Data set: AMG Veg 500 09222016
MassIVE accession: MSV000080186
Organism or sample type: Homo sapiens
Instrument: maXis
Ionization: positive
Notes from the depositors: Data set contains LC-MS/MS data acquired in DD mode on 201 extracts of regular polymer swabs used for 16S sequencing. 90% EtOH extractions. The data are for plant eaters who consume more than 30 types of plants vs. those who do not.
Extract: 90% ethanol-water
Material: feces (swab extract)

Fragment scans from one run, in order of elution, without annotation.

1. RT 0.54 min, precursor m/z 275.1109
119.018 1
126.097 1
129.107 1
131.050 1
142.090 1
158.029 1
158.084 1
159.016 1
161.062 1
164.077 1
185.093 1
186.088 2
187.106 1
200.104 1
217.105 2
222.135 1
229.103 1
229.155 1
251.016 1
255.181 1
257.109 1
275.110 100

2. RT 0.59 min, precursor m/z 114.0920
89.953 4
90.947 15
114.092 100

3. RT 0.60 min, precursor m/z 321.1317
261.128 10
319.137 100
321.132 82

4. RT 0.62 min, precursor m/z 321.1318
261.136 7
319.137 100
321.132 93

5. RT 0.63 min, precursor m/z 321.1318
261.130 10
319.135 100
321.133 88

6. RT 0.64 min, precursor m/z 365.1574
305.153 2
321.123 2
363.162 49
365.159 100

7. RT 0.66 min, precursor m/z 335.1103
82.873 3
84.045 3
89.058 4
110.059 3
128.983 4
133.018 3
188.135 3
191.074 4
192.011 5
193.073 3
201.095 3
202.996 3
207.059 5
221.090 5
222.012 3
247.011 3
249.046 5
265.105 3
315.044 3
316.139 6
333.117 34
335.112 100

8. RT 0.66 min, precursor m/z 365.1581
177.121 2
207.056 3
305.157 11
362.696 3
363.162 43
365.159 100

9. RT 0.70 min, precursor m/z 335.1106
89.061 2
93.045 3
139.092 3
159.112 5
181.032 4
235.996 2
251.083 3
272.166 3
275.104 6
276.109 2
288.128 2
294.877 2
302.815 3
315.122 3
333.116 56
335.108 100

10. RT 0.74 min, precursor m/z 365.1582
305.158 6
363.163 83
365.158 100

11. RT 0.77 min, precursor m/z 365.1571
305.158 9
363.163 90
365.158 100

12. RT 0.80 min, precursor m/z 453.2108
87.045 2
89.058 3
90.063 2
95.048 2
139.084 2
165.073 1
166.083 1
188.065 1
224.060 1
226.071 1
277.089 2
330.189 2
349.063 1
393.209 9
394.214 2
409.194 2
429.901 2
451.124 1
451.218 30
453.211 100

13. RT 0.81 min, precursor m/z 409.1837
204.096 3
349.185 6
407.190 59
409.184 100

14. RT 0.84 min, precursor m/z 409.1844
133.088 3
188.072 4
349.183 7
349.213 3
350.193 4
406.723 3
407.190 58
409.184 100

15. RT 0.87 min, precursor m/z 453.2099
89.061 4
133.088 3
393.211 6
451.142 2
451.216 45
453.210 100

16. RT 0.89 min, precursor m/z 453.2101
89.060 3
133.089 3
136.076 2
163.029 3
177.118 2
393.208 12
450.249 3
451.214 52
453.211 100

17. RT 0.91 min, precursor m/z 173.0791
87.041 9
116.068 11
126.090 10
145.031 11
150.015 9
151.064 12
155.975 12
173.077 100

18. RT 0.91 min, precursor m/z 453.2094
89.061 4
133.087 3
146.094 2
155.101 2
177.115 5
193.048 3
251.042 2
333.344 2
393.209 5
451.122 4
451.215 48
453.212 100

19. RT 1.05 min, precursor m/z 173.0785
84.957 24
85.067 15
85.944 11
108.912 11
125.992 13
126.970 8
131.935 22
132.002 15
140.055 19
149.025 16
149.941 7
150.015 25
155.105 19
173.081 100

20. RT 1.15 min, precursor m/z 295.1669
87.044 13
119.046 21
120.058 7
125.026 9
134.062 8
136.075 100
137.082 6
140.070 9
148.060 6
152.993 9
164.117 8
205.811 6
208.101 8
214.090 9
231.118 11
232.132 9
234.075 8
250.933 7
252.974 7
258.195 11
261.085 10
277.109 8

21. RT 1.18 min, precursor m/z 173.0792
84.082 9
90.946 10
102.005 8
122.018 9
128.115 17
131.926 6
148.977 4
150.014 30
154.964 8
160.982 13
162.009 19
173.078 100

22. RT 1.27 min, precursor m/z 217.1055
113.060 10
118.038 12
124.843 4
130.053 12
136.951 9
144.085 11
151.939 13
169.065 13
169.950 19
182.115 18
190.028 9
217.106 100

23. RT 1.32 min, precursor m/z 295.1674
86.097 11
119.049 13
121.066 17
132.104 6
136.078 100
163.084 6
164.983 7
181.110 8
183.087 8
184.943 7
195.008 7
203.130 7
216.878 6
230.060 7
250.135 7
257.195 7
266.905 6
268.086 7
270.887 6
275.136 6
279.138 11
295.164 8

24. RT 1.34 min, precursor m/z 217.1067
90.949 14
142.126 6
162.007 9
162.969 10
172.095 14
173.059 7
174.054 12
198.928 11
213.025 11
217.103 100

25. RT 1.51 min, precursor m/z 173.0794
84.958 11
101.062 15
112.955 12
131.925 10
132.007 15
148.022 15
148.971 15
152.065 26
162.007 14
173.080 100

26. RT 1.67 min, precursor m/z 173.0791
84.962 7
90.903 11
95.088 12
100.112 9
117.991 10
122.060 11
125.957 9
148.976 7
149.971 19
150.020 6
168.022 15
173.081 100

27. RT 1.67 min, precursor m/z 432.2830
89.061 48
102.059 16
127.991 13
133.087 46
139.106 14
166.097 16
177.113 62
205.019 13
239.148 16
253.034 13
272.194 13
277.900 12
283.266 16
306.891 16
340.809 13
369.826 13
370.172 15
371.227 19
408.099 13
415.251 100
420.150 13
430.186 29

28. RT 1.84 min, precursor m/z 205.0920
113.036 2
126.042 9
130.047 7
146.062 8
159.087 5
161.067 7
163.030 14
163.053 3
178.976 5
179.018 3
183.080 6
195.020 5
205.090 100

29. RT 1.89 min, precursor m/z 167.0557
81.070 13
84.961 100
125.985 10
126.989 16
132.076 10
139.980 8
143.999 22
162.007 24
167.058 6

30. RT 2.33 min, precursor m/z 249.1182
95.084 2
100.997 1
133.970 1
137.012 3
139.054 5
145.020 3
147.071 1
148.057 5
161.011 2
161.065 5
163.028 9
174.069 4
181.038 8
195.142 2
196.087 2
205.092 6
207.054 16
225.065 3
227.107 3
233.069 5
234.073 1
249.119 100
